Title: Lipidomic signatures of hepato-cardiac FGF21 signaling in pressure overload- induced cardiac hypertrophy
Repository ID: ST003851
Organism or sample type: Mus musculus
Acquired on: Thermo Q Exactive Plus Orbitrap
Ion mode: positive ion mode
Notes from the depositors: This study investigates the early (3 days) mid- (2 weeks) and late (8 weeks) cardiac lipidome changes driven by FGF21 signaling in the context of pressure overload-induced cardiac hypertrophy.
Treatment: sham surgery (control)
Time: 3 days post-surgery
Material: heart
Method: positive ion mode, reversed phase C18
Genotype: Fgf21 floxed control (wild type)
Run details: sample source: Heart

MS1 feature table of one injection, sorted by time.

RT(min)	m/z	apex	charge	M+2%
17.73	1207.130	3.5e5	1	-
17.73	236.164	8.4e4	-	-
17.74	1147.037	1.8e5	1	-
17.75	1199.069	2.4e5	1	-
17.75	1149.052	2.3e5	1	-
17.75	1191.100	9.4e4	-	-
17.77	1059.005	1.3e5	1	-
17.79	1111.037	2.2e5	1	-
17.79	1175.068	2.1e5	1	38
17.79	1085.022	1.1e5	1	-
17.79	1217.113	9.6e4	-	-
17.79	1032.990	9.0e4	-	-
17.82	1137.053	2.1e5	1	-
17.82	1244.134	7.5e4	-	-
17.87	1073.021	2.4e5	1	31
17.87	336.200	8.3e4	-	-
17.87	400.342	7.5e4	-	-
17.89	1125.052	2.0e6	1	34
17.89	1099.037	6.2e5	1	33
17.89	1195.129	5.8e5	1	-
17.89	1167.100	5.7e5	1	50
17.89	1209.146	3.8e5	1	-
17.89	1141.084	2.0e5	1	49
17.89	1183.130	1.6e5	1	-
17.89	374.289	9.3e4	-	-
17.89	419.283	8.3e4	-	-
17.89	388.305	7.7e4	-	-
17.89	308.185	7.6e4	-	-
17.91	1151.068	1.5e6	1	34
17.91	1221.146	4.0e5	1	-
17.91	1193.116	4.0e5	1	-
17.91	1235.162	3.1e5	1	-
17.91	1201.084	2.8e5	1	-
17.91	508.348	8.6e4	-	-
17.91	786.700	8.4e4	-	-
17.93	1177.083	2.2e5	1	-
17.93	433.299	8.0e4	-	-
17.97	1139.068	2.7e5	1	-
17.97	1203.097	2.1e5	1	40
17.97	1113.053	1.5e5	1	-
17.97	1182.119	8.9e4	-	-
17.97	1245.145	7.6e4	1	-
17.98	1291.182	5.3e5	1	-
18.02	408.253	7.6e4	-	-
18.05	1153.084	1.3e6	1	36
18.05	1127.068	6.4e5	1	35
18.05	1195.132	4.5e5	1	64
18.05	1237.177	3.0e5	1	-
18.05	1101.053	2.7e5	1	-
18.05	1169.116	2.5e5	1	51
18.05	1211.162	1.8e5	1	-
18.06	1223.161	3.4e5	1	-
18.06	1229.114	1.0e5	1	-
18.08	1179.099	4.7e5	1	36
18.08	722.527	2.9e5	-	-
18.08	348.237	1.7e5	-	-
18.08	1221.147	1.5e5	-	-
18.09	1205.115	1.3e5	1	-
18.12	1141.084	1.4e5	1	-
18.12	1167.100	1.3e5	1	-
18.12	1231.128	9.3e4	1	-
18.20	1155.100	6.1e5	1	34
18.20	1129.084	2.6e5	1	-
18.20	1223.163	2.2e5	-	-
18.20	1197.147	2.0e5	1	-
18.20	1225.175	1.9e5	1	-
18.20	723.531	1.4e5	-	-
18.20	1239.193	1.4e5	1	-
18.20	1171.130	9.3e4	-	-
18.20	197.117	7.9e4	-	-
18.21	1181.115	6.6e5	1	40
18.21	1251.193	1.6e5	1	-
18.23	1207.131	1.4e5	1	-
18.26	1169.115	1.1e5	1	-
18.28	1195.131	8.3e4	-	-
18.34	1183.131	3.5e5	1	38
18.34	1225.178	1.2e5	1	67
18.34	450.357	1.2e5	-	-
18.34	1267.224	1.0e5	1	-
18.34	1253.206	9.4e4	1	-
18.35	1209.146	2.5e5	1	45
18.35	1157.115	1.9e5	1	-
18.35	1251.193	9.3e4	-	-
18.36	418.243	7.6e4	-	-
18.38	160.086	7.6e4	-	-
18.39	570.458	1.6e5	-	-
18.39	472.356	9.1e4	-	-
18.39	487.359	8.8e4	-	-
18.41	520.348	1.6e5	-	-
18.42	512.416	1.3e5	-	-
18.42	428.300	1.2e5	-	-
18.44	171.101	8.2e4	-	-
18.45	500.322	8.4e4	-	-
18.48	1211.162	2.0e5	1	-
18.48	534.363	1.1e5	-	-
18.48	372.237	1.1e5	-	-
18.49	766.581	2.3e5	-	-
18.49	500.371	2.0e5	-	-
18.49	518.369	1.1e5	-	-
18.49	1237.178	9.6e4	-	-
18.51	488.358	1.2e5	-	-
18.51	496.421	1.2e5	-	-
18.51	501.399	8.4e4	-	-
18.52	584.473	9.0e4	-	-
18.54	238.212	2.5e5	-	-
18.54	526.293	1.4e5	-	-
18.54	634.453	1.1e5	-	-
18.54	380.264	9.0e4	-	-
18.56	562.359	9.3e4	-	-
18.58	590.426	1.4e5	-	-
18.58	736.543	8.2e4	-	-
18.59	765.578	8.8e5	-	-
18.59	529.440	4.2e5	-	-
18.59	484.384	4.0e5	-	-
18.59	486.355	3.3e5	-	-
18.59	752.565	3.1e5	-	-
18.59	614.484	1.2e5	-	-
18.59	556.442	1.1e5	-	-
18.59	1239.193	1.0e5	1	-
18.59	522.364	8.2e4	-	-
18.61	660.489	2.6e5	-	-
18.61	472.327	1.3e5	-	-
18.61	486.306	7.5e4	-	-
18.63	195.138	1.1e5	-	-
18.64	376.269	2.2e5	-	-
18.64	430.316	2.0e5	-	-
18.64	704.515	1.8e5	-	-
18.64	183.101	1.3e5	-	-
18.64	378.212	8.6e4	-	-
18.65	390.284	2.4e5	-	-
18.65	358.258	1.9e5	-	-
18.65	492.405	1.3e5	-	-
18.67	678.479	9.1e4	-	-
18.69	751.562	1.2e6	-	-
18.69	378.248	1.8e5	-	-
18.69	226.180	1.7e5	-	-
18.69	502.337	1.6e5	-	-
18.69	228.196	1.4e5	-	-
18.69	546.364	9.9e4	-	-
18.69	648.462	8.9e4	-	-
18.69	600.468	8.7e4	-	-
18.69	155.106	8.4e4	-	-
18.71	764.574	1.6e6	-	-
18.71	181.122	9.1e4	-	-
18.72	487.393	7.7e5	1	-
18.72	440.358	3.6e5	-	-
18.72	473.377	3.1e5	-	-
18.72	416.300	2.3e5	-	-
18.72	474.342	1.6e5	-	-
18.72	478.337	9.9e4	-	-
18.72	458.341	8.7e4	-	-
18.72	358.222	8.6e4	-	-
18.72	278.175	7.4e4	-	-
18.74	528.411	3.7e5	1	-
18.74	572.437	3.6e5	-	-
18.74	372.274	1.8e5	-	-
18.74	502.374	1.5e5	-	-
18.74	404.300	1.5e5	-	-
18.74	548.379	1.1e5	-	-
18.74	543.455	9.9e4	-	-
18.74	661.493	8.4e4	-	-
18.74	564.374	8.2e4	-	-
18.74	348.201	7.8e4	-	-
18.75	478.389	3.0e5	1	-
18.75	425.491	2.0e5	-	-
18.75	546.400	1.7e5	-	-
18.75	346.258	9.8e4	-	-
18.75	459.361	9.1e4	-	-
18.77	501.408	1.0e6	1	5
18.77	266.243	1.3e5	-	-
18.77	516.353	1.1e5	-	-
18.77	372.310	9.0e4	-	-
18.77	441.361	8.6e4	-	-
18.77	658.510	8.1e4	-	-
18.77	476.285	8.1e4	-	-
18.77	237.148	8.0e4	-	-
18.77	235.169	8.0e4	-	-
18.78	329.247	1.4e5	-	-
18.78	370.258	1.3e5	-	-
18.78	244.190	9.4e4	-	-
18.78	234.149	8.1e4	-	-
18.79	516.427	3.2e5	-	-
18.79	315.231	1.8e5	-	-
18.79	211.133	1.1e5	-	-
18.79	540.447	1.1e5	-	-
18.79	267.159	1.0e5	-	-
18.80	530.443	1.5e5	-	-
18.80	486.343	1.2e5	-	-
18.80	392.287	1.0e5	-	-
18.80	442.316	9.1e4	-	-
18.80	792.570	8.8e4	-	-
18.80	548.343	7.5e4	-	-
18.82	516.332	2.5e5	-	-
18.82	604.406	7.5e4	-	-
18.83	515.424	9.3e5	-	-
18.83	338.341	4.4e5	1	-
18.83	616.463	3.2e5	-	-
18.83	252.228	2.6e5	-	-
18.83	647.459	2.1e5	-	-
18.83	212.197	1.6e5	-	-
18.83	474.380	1.3e5	-	-
18.83	532.348	1.2e5	-	-
18.83	334.185	1.0e5	-	-
18.83	263.081	9.6e4	-	-
18.83	374.217	8.1e4	-	-
18.83	578.390	7.9e4	-	-
18.83	255.159	7.4e4	-	-
18.85	239.225	5.7e5	-	-
18.85	485.388	1.1e5	-	-
18.85	462.342	1.0e5	-	-
18.85	576.374	9.1e4	-	-
18.85	389.273	8.1e4	-	-
18.86	225.209	1.4e6	1	-
18.86	416.215	9.4e4	-	-
18.86	219.138	8.0e4	-	-
18.86	699.596	8.0e4	-	-
18.86	371.101	8.0e4	-	-
18.87	211.193	1.3e6	-	-
18.87	617.466	1.0e5	-	-
18.87	560.379	1.0e5	-	-
18.89	490.337	2.2e5	-	-
18.89	318.315	1.7e5	-	-
18.89	168.102	1.5e5	-	-
18.89	290.159	1.3e5	-	-
18.89	153.091	1.3e5	-	-
18.89	445.120	1.0e5	-	-
18.89	517.336	8.5e4	-	-
18.89	506.369	7.8e4	-	-
18.90	422.384	7.6e4	-	-
18.91	241.222	1.8e5	-	-
18.91	748.542	1.5e5	1	-
18.91	356.243	1.4e5	-	-
18.91	240.228	8.2e4	-	-
18.93	227.206	4.7e5	1	-
18.93	213.190	4.5e5	1	-
18.93	228.105	2.4e5	-	-
18.93	573.440	1.1e5	-	-
18.93	329.105	7.6e4	-	-
18.95	429.289	1.6e5	-	-
18.95	195.185	1.1e5	-	-
18.95	169.133	1.0e5	-	-
18.95	245.165	9.8e4	-	-
18.96	346.310	9.7e5	1	-
18.96	473.264	5.0e5	-	-
18.96	374.341	4.6e5	-	-
18.96	348.325	3.5e5	-	-
18.96	167.118	3.5e5	-	-
18.96	286.310	2.9e5	-	-
18.96	230.248	2.7e5	-	-
18.96	326.378	2.7e5	-	-
18.96	270.315	2.4e5	-	-
18.96	298.346	2.2e5	-	-
18.96	258.279	2.1e5	-	-
18.96	443.305	1.9e5	-	-
18.96	550.628	1.8e5	1	-
18.96	376.357	1.4e5	-	-
18.96	343.295	1.2e5	-	-
18.96	185.165	1.2e5	-	-
18.96	415.273	1.1e5	-	-
18.96	396.456	9.9e4	-	-
18.96	157.170	9.4e4	-	-
18.96	298.222	8.1e4	-	-
18.96	342.248	7.8e4	-	-
18.98	486.503	9.7e5	1	-
18.98	514.535	9.4e5	1	-
18.98	458.471	6.8e5	1	-
18.98	242.284	3.6e5	-	-
18.98	542.566	2.8e5	1	-
18.98	176.128	2.8e5	-	-
18.98	180.102	2.7e5	-	-
18.98	284.331	2.6e5	-	-
18.98	176.139	1.9e5	-	-
18.98	228.268	1.8e5	-	-
18.98	251.196	1.4e5	-	-
18.98	256.299	1.3e5	-	-
18.98	166.123	9.7e4	-	-
18.98	312.362	9.2e4	-	-
18.98	166.086	8.6e4	-	-
19.00	184.181	2.1e6	-	-
19.00	164.128	3.1e5	-	-
19.00	267.228	2.0e5	-	-
19.00	197.177	1.8e5	-	-
19.00	365.105	1.4e5	-	-
19.04	362.926	8.0e5	-	-
19.04	158.964	2.9e5	-	-
19.04	210.196	2.7e5	1	-
19.04	242.925	1.7e5	-	-
19.04	294.939	1.6e5	-	-
19.04	264.928	1.2e5	-	-
19.04	556.861	1.1e5	-	-
19.04	378.900	1.0e5	-	-
19.04	624.848	1.0e5	-	-
19.04	261.131	1.0e5	-	-
19.04	162.160	1.0e5	-	-
19.04	515.892	8.4e4	-	-
19.04	157.134	8.2e4	-	-
19.04	692.836	8.2e4	-	-
19.04	210.085	7.7e4	-	-
19.06	430.914	9.5e5	1	-
19.06	498.902	6.3e5	-	-
19.06	566.890	5.4e5	-	-
19.06	702.864	3.7e5	-	-
19.06	634.877	3.6e5	-	-
19.06	174.160	2.6e5	-	-
19.06	770.852	2.3e5	-	-
19.06	838.839	1.6e5	-	-
19.06	608.878	1.4e5	-	-
19.06	906.827	1.0e5	-	-
19.06	446.888	1.0e5	-	-
19.06	540.890	9.4e4	-	-
19.07	164.921	1.2e5	-	-
19.10	172.094	1.4e5	-	-
19.15	186.196	1.1e5	-	-
19.17	173.201	1.9e5	-	-
19.18	335.163	1.4e5	-	-
19.18	321.147	1.1e5	-	-
19.18	379.014	1.0e5	-	-
19.23	217.105	2.2e5	-	-
19.26	156.042	2.9e5	-	-
19.28	453.167	9.8e4	1	-
19.42	195.123	1.3e5	-	-
19.62	195.123	1.4e5	-	-
19.73	195.123	1.5e5	-	-
19.83	195.123	1.5e5	-	-
